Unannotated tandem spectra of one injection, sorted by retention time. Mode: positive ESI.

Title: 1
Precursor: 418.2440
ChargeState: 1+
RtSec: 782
mzs: [71.103,99.100,113.137,123.057,127.113,149.107,151.127,167.148,193.108,195.171,207.064,261.286,275.102,279.298,289.279,293.172,303.343,305.305,307.288,319.314,331.351,342.313,344.421,345.403,357.352,359.250,361.181,363.273,373.433,375.242,383.255,384.277,391.358,400.326,401.369,402.239]
intensities: [0.097,0.062,0.073,0.064,0.857,0.082,0.071,0.059,0.051,0.064,0.045,0.091,0.927,0.079,0.133,0.656,0.044,0.051,0.056,0.062,0.133,0.090,0.044,0.056,0.079,0.135,0.097,0.230,0.056,0.059,0.144,0.151,0.057,0.066,1.000,0.372]

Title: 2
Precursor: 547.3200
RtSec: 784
mzs: [137.076,190.900,192.910,269.178,305.147,311.298,313.353,321.098,325.176,361.246,374.406,401.148,403.315,417.283,433.263,443.346,447.275,453.341,459.269,470.272,471.312,473.343,487.277,488.195,489.271,501.430,503.465,511.382,512.320,528.568,529.421,530.393,536.463]
intensities: [0.040,0.040,0.046,0.042,0.040,0.043,0.043,0.042,0.043,0.055,0.045,0.050,0.070,0.248,0.082,0.077,0.054,0.046,0.119,0.052,0.053,0.060,0.194,0.047,0.174,0.073,0.086,0.096,0.117,0.196,1.000,0.591,0.042]

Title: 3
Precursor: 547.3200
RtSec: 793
mzs: [255.247,267.181,305.166,309.152,319.315,345.359,355.253,357.142,359.283,362.253,373.244,377.314,387.354,417.225,427.280,433.277,443.201,447.266,453.432,459.339,470.456,471.334,473.290,485.203,487.187,489.379,501.415,503.419,511.301,512.305,515.380,528.556,529.446,530.361,536.415,538.550]
intensities: [0.053,0.056,0.058,0.047,0.049,0.087,0.069,0.059,0.064,0.048,0.046,0.051,0.046,0.242,0.047,0.070,0.056,0.069,0.044,0.120,0.079,0.067,0.110,0.083,0.199,0.158,0.079,0.065,0.110,0.159,0.045,0.156,1.000,0.632,0.048,0.139]

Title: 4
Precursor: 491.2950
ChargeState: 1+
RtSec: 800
mzs: [99.130,111.126,113.067,115.069,123.128,125.151,141.169,157.037,181.156,248.165,270.245,285.213,304.260,319.256,344.106,360.322,362.290,398.391,404.370,415.107,417.024,425.355,429.334,431.378,432.255,433.380,434.247,441.408,448.505,456.367,457.318,473.489,474.427,475.331,477.282,483.850]
intensities: [0.059,0.065,0.141,0.059,0.193,0.051,0.048,0.128,0.052,0.099,0.050,0.057,0.070,0.076,0.056,0.076,0.359,0.051,0.096,0.070,0.059,0.116,0.080,0.058,0.288,0.074,0.066,0.064,0.083,0.108,0.299,0.257,1.000,0.819,0.049,0.182]

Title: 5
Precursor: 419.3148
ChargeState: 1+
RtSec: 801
mzs: [85.075,127.094,141.116,149.005,261.206,275.110,289.171,293.146,331.353,359.113,361.312,363.246,373.306,383.301,401.262,402.210]
intensities: [0.207,0.881,0.045,0.081,0.056,1.000,0.072,0.303,0.044,0.073,0.059,0.087,0.050,0.042,0.422,0.146]

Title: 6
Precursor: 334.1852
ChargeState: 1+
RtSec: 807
mzs: [101.097,109.147,113.109,115.093,123.147,130.939,139.066,141.142,143.072,149.115,153.194,155.182,157.161,165.080,167.110,171.164,181.148,185.215,199.164,202.162,204.218,215.146,216.194,223.135,246.280,257.169,271.210,274.235,276.215,278.304,289.245,292.319,298.270,299.256,316.219,317.166]
intensities: [0.329,0.175,0.201,0.212,0.089,0.052,0.062,0.105,0.041,0.194,0.051,0.088,0.265,0.042,0.218,0.267,0.072,0.065,0.046,0.080,0.087,0.136,0.044,0.055,0.102,0.050,0.093,0.125,0.098,0.054,0.061,0.059,0.042,0.213,0.836,1.000]

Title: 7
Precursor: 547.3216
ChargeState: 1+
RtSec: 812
mzs: [283.180,285.106,303.131,305.200,319.321,327.264,339.072,341.114,343.223,359.249,361.388,389.287,403.316,415.272,417.319,427.137,431.323,443.483,447.340,453.362,459.311,471.301,473.323,485.412,487.354,489.244,501.564,503.212,511.358,512.310,528.901,529.545,530.453,538.373,539.130]
intensities: [0.049,0.051,0.046,0.043,0.056,0.053,0.047,0.049,0.045,0.043,0.046,0.042,0.072,0.055,0.347,0.072,0.041,0.077,0.043,0.074,0.162,0.044,0.106,0.045,0.241,0.248,0.041,0.091,0.087,0.151,0.495,1.000,0.624,0.054,0.058]

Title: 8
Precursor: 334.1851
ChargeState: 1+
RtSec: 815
mzs: [97.079,99.106,109.084,111.124,113.070,115.107,131.106,137.122,139.127,141.100,149.110,155.195,156.961,167.078,169.155,171.122,185.195,187.177,204.054,215.091,243.042,257.220,271.217,274.213,289.183,290.067,299.246,306.165,316.189,317.174]
intensities: [0.185,0.155,0.190,0.084,0.186,0.198,0.105,0.040,0.078,0.067,0.083,0.097,0.189,0.142,0.273,0.250,0.041,0.080,0.047,0.128,0.047,0.091,0.052,0.187,0.057,0.057,0.124,0.098,0.802,1.000]

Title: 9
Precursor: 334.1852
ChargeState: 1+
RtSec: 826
mzs: [97.127,101.122,113.113,115.145,123.165,125.161,131.122,139.147,141.076,149.036,153.036,157.135,167.106,169.134,171.032,187.123,204.131,215.271,243.222,257.141,258.091,262.182,267.202,271.258,274.146,276.320,290.266,299.156,306.314,316.228,317.150]
intensities: [0.298,0.254,0.129,0.158,0.130,0.054,0.089,0.059,0.044,0.169,0.050,0.155,0.078,0.220,0.178,0.085,0.110,0.120,0.051,0.069,0.042,0.044,0.065,0.054,0.063,0.091,0.076,0.199,0.084,0.581,1.000]

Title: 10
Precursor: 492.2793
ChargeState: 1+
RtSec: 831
mzs: [99.018,111.058,113.044,115.122,123.095,125.098,131.136,141.109,153.127,155.081,157.089,167.185,248.185,270.206,292.311,327.266,345.322,361.430,362.251,403.416,404.310,415.301,418.403,425.311,430.334,431.422,432.279,434.410,439.302,447.463,448.359,456.712,457.350,474.423,475.344,483.735]
intensities: [0.047,0.100,0.105,0.050,0.087,0.068,0.072,0.075,0.043,0.043,0.166,0.053,0.065,0.523,0.059,0.049,0.074,0.055,0.238,0.074,0.054,0.065,0.044,0.053,0.060,0.047,0.330,0.119,0.079,0.105,0.053,0.156,0.184,1.000,0.572,0.188]

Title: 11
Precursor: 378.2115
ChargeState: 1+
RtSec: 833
mzs: [95.081,97.134,99.069,101.115,109.136,111.123,113.013,115.113,123.121,137.117,141.074,142.106,155.104,157.060,159.198,169.096,171.204,193.194,195.151,231.034,248.188,250.201,278.267,290.355,301.315,311.318,315.175,318.266,320.208,332.321,334.276,342.267,343.088,359.405,360.288,361.191]
intensities: [0.123,0.404,0.687,0.246,0.096,0.263,0.393,0.469,0.331,0.157,0.499,0.111,0.137,0.452,0.091,0.073,0.140,0.109,0.139,0.159,0.374,0.088,0.074,0.157,0.073,0.069,0.081,0.213,0.100,0.120,0.093,0.265,0.194,0.210,0.850,1.000]

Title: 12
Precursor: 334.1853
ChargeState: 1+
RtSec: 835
mzs: [85.101,99.049,101.101,109.038,111.133,113.046,125.167,131.090,139.080,149.130,151.196,153.110,155.205,157.065,167.213,169.130,171.196,181.161,186.972,192.054,204.209,215.126,241.284,243.186,257.101,259.290,267.112,271.181,274.205,275.170,288.293,292.337,299.263,306.125,316.274,317.237]
intensities: [0.069,0.122,0.353,0.222,0.129,0.279,0.069,0.110,0.091,0.106,0.096,0.067,0.112,0.300,0.126,0.200,0.225,0.063,0.084,0.061,0.087,0.183,0.063,0.071,0.079,0.069,0.076,0.060,0.131,0.078,0.106,0.061,0.183,0.073,1.000,0.934]

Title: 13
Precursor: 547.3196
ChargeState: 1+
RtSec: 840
mzs: [303.280,341.363,343.224,345.306,357.190,361.190,417.236,443.202,447.085,459.253,471.425,473.409,483.653,485.563,487.278,489.281,501.547,511.558,512.333,528.587,529.475,530.379,538.578]
intensities: [0.060,0.041,0.072,0.049,0.054,0.077,0.159,0.059,0.069,0.138,0.044,0.079,0.040,0.040,0.189,0.144,0.044,0.086,0.110,0.135,1.000,0.451,0.084]

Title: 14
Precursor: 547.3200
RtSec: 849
mzs: [255.255,305.208,309.286,313.078,317.113,327.229,329.134,341.209,343.289,347.316,361.329,374.307,377.282,390.851,393.394,403.180,417.325,433.299,435.313,443.373,453.365,459.362,470.454,471.432,473.326,485.491,487.326,489.176,501.530,503.257,511.993,515.396,528.313,529.427,530.345,539.042]
intensities: [0.049,0.048,0.050,0.045,0.042,0.051,0.057,0.043,0.055,0.052,0.041,0.065,0.045,0.054,0.042,0.047,0.164,0.051,0.051,0.058,0.043,0.107,0.050,0.047,0.069,0.061,0.261,0.226,0.111,0.145,0.182,0.050,0.088,1.000,0.534,0.090]

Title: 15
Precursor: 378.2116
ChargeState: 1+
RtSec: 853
mzs: [83.116,97.127,99.025,101.042,109.129,111.077,113.058,115.094,121.071,123.083,124.958,131.146,139.098,141.133,142.119,153.185,155.070,157.183,169.172,171.146,191.134,195.105,231.059,248.135,248.966,276.282,288.282,289.292,290.320,318.214,320.074,343.092,350.351,360.252,361.127,369.406]
intensities: [0.091,0.331,0.654,0.248,0.141,0.317,0.283,0.463,0.103,0.225,0.127,0.105,0.084,0.350,0.143,0.089,0.145,0.328,0.110,0.099,0.094,0.103,0.192,0.424,0.084,0.087,0.101,0.102,0.133,0.154,0.118,0.160,0.109,1.000,0.999,0.082]

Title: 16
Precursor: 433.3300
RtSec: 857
mzs: [99.125,127.068,141.093,149.082,275.130,287.231,289.104,293.145,303.321,307.186,313.324,319.065,321.119,322.982,333.279,345.189,373.272,375.272,387.459,389.330,397.321,398.324,415.364,416.279,433.326]
intensities: [0.216,0.790,0.834,0.094,0.899,0.043,0.827,0.447,0.055,0.312,0.045,0.050,0.048,0.077,0.041,0.054,0.067,0.079,0.074,0.056,0.076,0.052,0.542,0.434,1.000]

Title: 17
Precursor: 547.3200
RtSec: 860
mzs: [210.090,245.126,255.119,285.004,303.235,305.143,343.226,345.134,357.275,359.297,361.187,363.249,417.274,433.015,435.375,443.212,447.263,459.304,471.419,473.247,485.502,487.263,489.224,501.488,503.345,511.072,512.388,528.744,529.484,530.387,538.626]
intensities: [0.041,0.048,0.049,0.052,0.051,0.066,0.054,0.040,0.048,0.054,0.041,0.062,0.222,0.058,0.047,0.079,0.067,0.085,0.059,0.072,0.072,0.235,0.187,0.052,0.102,0.092,0.131,0.183,1.000,0.497,0.052]

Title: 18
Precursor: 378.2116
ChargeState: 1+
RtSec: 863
mzs: [95.083,97.113,100.954,109.097,111.133,115.148,123.107,127.017,137.118,139.087,141.154,142.137,153.190,155.120,157.155,159.164,171.162,177.203,179.078,191.223,219.270,222.271,248.186,290.217,302.349,311.130,314.220,318.174,320.314,331.293,332.364,342.374,343.238,360.265,361.238,378.209]
intensities: [0.068,0.203,0.145,0.081,0.139,0.182,0.137,0.037,0.037,0.052,0.148,0.034,0.044,0.071,0.182,0.072,0.074,0.033,0.033,0.044,0.039,0.030,0.204,0.049,0.031,0.064,0.030,0.090,0.035,0.031,0.032,0.059,0.095,0.586,0.362,1.000]

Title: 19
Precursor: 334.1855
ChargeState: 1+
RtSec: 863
mzs: [95.109,99.120,101.059,109.115,111.086,113.078,115.138,123.140,124.097,125.113,127.035,131.055,139.158,140.999,143.005,145.103,149.072,153.134,155.116,157.136,159.180,167.215,169.090,171.102,204.257,215.270,257.053,271.088,274.241,288.172,298.222,299.158,306.354,316.240,317.159]
intensities: [0.056,0.211,0.377,0.202,0.086,0.214,0.214,0.080,0.041,0.053,0.043,0.048,0.069,0.083,0.041,0.041,0.110,0.072,0.086,0.222,0.047,0.101,0.313,0.218,0.084,0.179,0.069,0.074,0.175,0.065,0.097,0.136,0.098,0.738,1.000]

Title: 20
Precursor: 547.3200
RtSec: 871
mzs: [237.234,269.074,303.281,333.129,361.282,415.102,417.244,433.277,435.212,447.355,459.326,473.381,485.384,486.749,487.456,489.434,501.478,503.491,511.272,512.287,515.426,528.536,529.412,530.390]
intensities: [0.042,0.043,0.047,0.040,0.045,0.053,0.189,0.046,0.047,0.057,0.108,0.045,0.057,0.081,0.131,0.162,0.045,0.086,0.109,0.091,0.052,0.125,1.000,0.523]

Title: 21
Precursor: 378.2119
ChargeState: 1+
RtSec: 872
mzs: [91.081,99.063,101.131,109.060,111.092,113.141,115.111,121.155,123.087,127.158,131.044,133.104,137.156,141.143,142.123,157.126,162.882,171.198,181.211,193.148,195.165,222.119,231.126,233.107,248.087,290.245,293.270,311.230,318.171,319.374,327.243,342.289,343.228,360.346,361.251,363.298]
intensities: [0.096,0.732,0.126,0.084,0.264,0.284,0.372,0.069,0.280,0.070,0.064,0.069,0.143,0.249,0.106,0.429,0.064,0.062,0.061,0.059,0.056,0.054,0.059,0.052,0.439,0.087,0.052,0.093,0.259,0.126,0.053,0.199,0.212,1.000,0.529,0.087]

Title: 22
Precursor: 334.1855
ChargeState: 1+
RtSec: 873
mzs: [97.129,99.085,101.035,109.145,115.141,123.069,127.109,129.125,131.059,139.059,149.044,157.188,167.107,169.177,171.125,187.129,204.127,215.182,239.240,243.111,257.227,260.221,271.139,274.220,276.149,292.272,298.335,299.207,316.244,317.157]
intensities: [0.353,0.115,0.196,0.147,0.210,0.147,0.052,0.049,0.040,0.079,0.127,0.098,0.175,0.126,0.264,0.060,0.076,0.110,0.043,0.065,0.046,0.052,0.045,0.074,0.046,0.043,0.043,0.162,0.688,1.000]

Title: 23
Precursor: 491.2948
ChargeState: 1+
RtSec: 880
mzs: [263.240,286.166,317.194,319.263,361.257,362.357,371.163,375.276,377.305,391.301,403.178,416.127,417.172,419.279,429.358,431.255,433.294,435.345,445.429,447.296,455.349,456.352,472.570,473.393,474.299,482.668,483.316]
intensities: [0.045,0.059,0.041,0.057,0.100,0.046,0.054,0.053,0.056,0.079,0.242,0.041,0.079,0.043,0.078,0.144,0.130,0.042,0.080,0.091,0.148,0.117,0.148,1.000,0.304,0.096,0.068]

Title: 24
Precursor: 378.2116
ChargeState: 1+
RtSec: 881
mzs: [99.049,101.095,109.116,111.072,113.015,115.045,123.038,125.115,131.068,135.114,137.129,139.177,141.139,142.105,155.107,157.074,159.069,167.101,195.169,231.214,248.165,250.166,304.119,311.313,315.202,316.225,318.160,319.271,332.302,336.355,342.116,343.209,359.428,360.304,361.283,363.356]
intensities: [0.552,0.252,0.168,0.296,0.453,0.451,0.258,0.135,0.075,0.094,0.146,0.092,0.271,0.162,0.090,0.442,0.157,0.098,0.074,0.138,0.475,0.088,0.088,0.143,0.097,0.081,0.287,0.084,0.119,0.080,0.141,0.183,0.134,1.000,0.904,0.110]

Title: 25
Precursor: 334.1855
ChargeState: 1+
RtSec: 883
mzs: [97.097,99.103,101.067,109.079,111.149,113.128,123.096,127.151,131.116,141.138,149.054,151.130,155.104,157.089,162.154,167.064,169.096,171.140,187.105,203.199,204.210,211.230,215.076,241.118,257.145,276.216,292.264,299.303,306.362,316.199,317.256,326.231]
intensities: [0.302,0.156,0.371,0.215,0.086,0.237,0.115,0.084,0.068,0.079,0.127,0.046,0.057,0.161,0.040,0.042,0.208,0.325,0.078,0.070,0.065,0.043,0.064,0.049,0.094,0.051,0.056,0.123,0.074,0.650,1.000,0.048]

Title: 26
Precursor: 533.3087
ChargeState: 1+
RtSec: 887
mzs: [123.048,251.303,255.141,271.162,285.186,329.241,343.293,359.283,361.111,375.366,379.202,401.229,403.326,417.300,419.345,429.402,433.277,445.265,457.275,459.326,471.421,472.807,473.435,475.270,487.432,489.306,491.286,497.426,498.349,505.325,514.443,515.410,516.398,521.917,524.752,525.443]
intensities: [0.046,0.053,0.057,0.058,0.044,0.045,0.083,0.071,0.076,0.054,0.045,0.098,0.177,0.078,0.069,0.079,0.104,0.203,0.087,0.095,0.081,0.079,0.326,0.225,0.092,0.083,0.056,0.140,0.139,0.063,0.096,1.000,0.308,0.082,0.707,0.059]

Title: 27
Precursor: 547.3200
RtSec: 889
mzs: [209.147,245.168,267.019,269.165,285.182,305.118,343.225,361.257,363.265,403.308,415.347,417.254,459.244,471.325,473.323,485.467,487.182,489.213,501.322,503.467,511.381,512.356,528.572,529.457,530.339,538.562]
intensities: [0.043,0.041,0.051,0.054,0.045,0.060,0.045,0.045,0.042,0.046,0.053,0.208,0.157,0.068,0.054,0.060,0.205,0.195,0.049,0.068,0.099,0.146,0.180,1.000,0.389,0.058]

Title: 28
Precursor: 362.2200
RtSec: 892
mzs: [95.113,97.127,99.029,101.126,109.051,111.142,113.088,115.110,123.085,131.114,137.135,157.013,181.128,215.168,232.247,295.287,299.103,302.143,311.062,318.261,327.116,343.193,344.255,345.153]
intensities: [0.048,0.093,0.145,0.091,0.044,0.085,0.139,0.083,0.102,0.050,0.043,0.149,0.050,0.078,0.061,0.044,0.041,0.070,0.040,0.041,0.047,0.049,0.266,1.000]

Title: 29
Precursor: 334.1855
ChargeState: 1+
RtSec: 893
mzs: [81.087,97.049,99.068,101.139,103.068,109.069,111.069,113.084,139.160,141.080,143.132,149.052,153.150,155.167,157.104,167.160,169.098,171.108,180.961,185.062,194.155,204.242,215.165,217.113,243.189,257.099,272.324,274.250,276.186,290.144,292.156,298.248,299.147,306.343,316.208,317.129]
intensities: [0.092,0.341,0.213,0.362,0.055,0.178,0.223,0.206,0.056,0.081,0.080,0.229,0.064,0.052,0.209,0.101,0.395,0.244,0.051,0.061,0.083,0.074,0.159,0.069,0.050,0.051,0.053,0.068,0.093,0.067,0.060,0.143,0.147,0.069,1.000,0.953]

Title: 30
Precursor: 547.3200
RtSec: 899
mzs: [271.167,275.072,285.332,309.297,341.194,357.270,359.265,361.279,373.080,401.401,417.269,433.518,435.403,443.306,447.331,459.340,470.345,471.428,485.411,487.293,489.269,501.450,503.423,510.899,511.569,512.410,528.552,529.461,530.442,538.323]
intensities: [0.040,0.041,0.041,0.041,0.056,0.042,0.041,0.041,0.056,0.044,0.242,0.044,0.040,0.053,0.042,0.111,0.051,0.075,0.070,0.178,0.174,0.092,0.063,0.043,0.079,0.101,0.129,1.000,0.539,0.116]

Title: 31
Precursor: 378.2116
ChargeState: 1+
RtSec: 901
mzs: [85.098,93.115,97.020,99.127,101.100,109.085,113.027,115.137,123.067,131.082,137.130,139.132,141.142,142.112,151.151,153.081,155.171,157.063,159.142,185.090,197.087,203.171,220.175,231.106,248.256,311.323,315.358,318.345,327.256,331.288,332.263,336.321,343.219,359.405,360.264,361.157]
intensities: [0.066,0.076,0.430,0.639,0.273,0.202,0.408,0.348,0.296,0.068,0.098,0.157,0.199,0.156,0.098,0.071,0.191,0.523,0.251,0.074,0.076,0.078,0.072,0.072,0.401,0.066,0.119,0.146,0.070,0.069,0.088,0.097,0.175,0.137,1.000,0.833]

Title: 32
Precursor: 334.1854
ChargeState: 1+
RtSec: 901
mzs: [95.124,97.106,99.075,109.110,111.097,113.090,115.155,123.142,131.123,137.136,139.150,141.045,149.138,155.165,157.136,167.174,169.058,171.045,204.230,241.167,243.220,257.229,271.178,290.099,298.268,299.230,316.235,317.182]
intensities: [0.053,0.299,0.163,0.077,0.116,0.163,0.111,0.099,0.077,0.083,0.116,0.053,0.187,0.063,0.169,0.101,0.298,0.283,0.153,0.098,0.050,0.124,0.118,0.065,0.128,0.128,0.928,1.000]

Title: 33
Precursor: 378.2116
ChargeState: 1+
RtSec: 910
mzs: [97.047,99.119,101.008,109.141,111.116,113.106,115.112,123.115,131.057,141.076,142.073,143.069,155.135,157.049,159.131,163.163,175.129,179.127,195.233,231.131,248.230,290.285,291.099,297.246,304.129,311.109,318.209,319.109,320.107,332.284,333.304,342.138,343.153,359.226,360.225,361.210]
intensities: [0.330,0.547,0.283,0.097,0.226,0.270,0.393,0.157,0.088,0.200,0.135,0.067,0.132,0.310,0.094,0.060,0.059,0.068,0.069,0.142,0.315,0.147,0.069,0.066,0.082,0.071,0.207,0.075,0.077,0.090,0.080,0.103,0.161,0.085,1.000,0.806]

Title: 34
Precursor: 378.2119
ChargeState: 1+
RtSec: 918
mzs: [93.122,97.130,99.117,101.123,111.096,113.098,115.059,123.144,132.102,137.169,139.136,141.174,155.170,157.162,159.061,160.140,169.207,195.237,223.888,227.158,231.248,247.298,248.232,264.322,301.364,317.256,318.274,319.305,320.236,325.340,333.300,342.215,343.297,359.379,360.321,361.336]
intensities: [0.064,0.355,0.660,0.181,0.317,0.283,0.470,0.270,0.056,0.118,0.074,0.416,0.126,0.454,0.053,0.044,0.056,0.088,0.067,0.057,0.076,0.066,0.231,0.056,0.068,0.049,0.190,0.049,0.098,0.046,0.049,0.111,0.129,0.131,1.000,0.826]

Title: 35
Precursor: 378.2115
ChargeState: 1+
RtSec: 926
mzs: [95.070,97.062,99.072,101.094,109.141,111.029,113.139,115.037,121.061,123.042,125.094,129.117,131.112,137.159,141.074,142.078,155.144,157.077,159.013,177.190,179.125,227.140,231.023,246.132,248.163,287.187,290.170,311.247,315.017,316.290,318.183,327.140,343.275,351.307,360.319,361.260]
intensities: [0.106,0.423,0.529,0.173,0.090,0.178,0.356,0.295,0.055,0.265,0.076,0.057,0.094,0.060,0.158,0.076,0.101,0.316,0.055,0.070,0.067,0.063,0.090,0.053,0.324,0.053,0.092,0.064,0.055,0.055,0.211,0.074,0.198,0.052,1.000,0.689]

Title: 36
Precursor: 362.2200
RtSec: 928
mzs: [95.049,97.107,99.033,101.120,111.138,113.015,123.111,125.068,157.073,181.157,199.191,215.186,232.163,271.007,285.247,295.067,299.246,302.180,305.117,326.315,327.276,344.278,345.159]
intensities: [0.041,0.152,0.173,0.084,0.056,0.182,0.085,0.045,0.135,0.053,0.040,0.076,0.058,0.052,0.046,0.042,0.051,0.062,0.042,0.050,0.078,0.353,1.000]

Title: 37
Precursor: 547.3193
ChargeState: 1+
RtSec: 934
mzs: [123.063,285.266,345.144,347.291,359.190,401.316,403.266,415.336,417.281,443.237,447.298,459.355,471.293,473.327,485.322,487.270,488.252,489.257,501.378,503.428,511.356,512.364,529.321,530.342,538.728]
intensities: [0.040,0.059,0.046,0.068,0.042,0.045,0.042,0.053,0.203,0.053,0.058,0.090,0.043,0.074,0.071,0.164,0.048,0.144,0.075,0.076,0.092,0.149,1.000,0.565,0.123]

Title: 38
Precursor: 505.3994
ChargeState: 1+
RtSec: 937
mzs: [123.093,237.147,281.186,345.297,375.139,385.339,405.365,407.348,417.408,428.422,429.348,431.380,442.393,443.400,445.427,447.292,459.335,461.554,469.317,470.312,473.292,486.552,487.434,488.384,497.055]
intensities: [0.047,0.049,0.042,0.044,0.107,0.056,0.063,0.065,0.123,0.053,0.042,0.065,0.049,0.057,0.193,0.095,0.093,0.126,0.146,0.083,0.040,0.126,1.000,0.321,0.135]

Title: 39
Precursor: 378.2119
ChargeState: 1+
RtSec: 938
mzs: [95.097,97.065,99.005,109.109,111.066,113.065,115.046,123.146,126.847,131.081,137.128,139.143,141.066,142.146,143.059,153.147,155.150,157.088,171.201,180.192,182.037,195.105,203.067,248.198,287.212,318.198,327.000,332.320,336.250,341.199,342.290,343.233,360.322,361.203,363.189,369.120]
intensities: [0.129,0.373,0.569,0.144,0.158,0.426,0.437,0.255,0.061,0.090,0.078,0.073,0.211,0.173,0.065,0.062,0.195,0.327,0.129,0.074,0.101,0.133,0.104,0.429,0.090,0.223,0.095,0.068,0.096,0.063,0.106,0.173,1.000,0.594,0.090,0.068]

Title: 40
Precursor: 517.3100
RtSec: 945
mzs: [123.123,183.140,221.108,239.092,241.065,255.204,269.178,271.219,295.194,300.305,311.239,313.234,327.180,329.029,331.219,343.272,344.311,355.134,369.131,385.033,387.207,401.240,417.254,429.152,440.326,441.356,443.332,457.380,459.181,471.366,475.235,481.516,482.326,499.402,500.351,508.993]
intensities: [0.060,0.081,0.481,0.060,0.062,0.097,0.092,0.076,0.088,0.060,0.092,0.135,0.179,0.119,0.113,0.062,0.059,0.480,0.062,0.133,0.329,0.060,0.063,0.316,0.081,0.095,0.083,0.340,0.271,0.076,0.122,0.116,0.096,1.000,0.496,0.162]

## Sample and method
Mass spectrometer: LTQ Velos ETD
Study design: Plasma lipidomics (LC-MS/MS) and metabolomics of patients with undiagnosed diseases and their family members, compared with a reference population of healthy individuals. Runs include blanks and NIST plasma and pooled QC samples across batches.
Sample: run type: blank; method: LC-MS/MS lipidomics, positive mode
Data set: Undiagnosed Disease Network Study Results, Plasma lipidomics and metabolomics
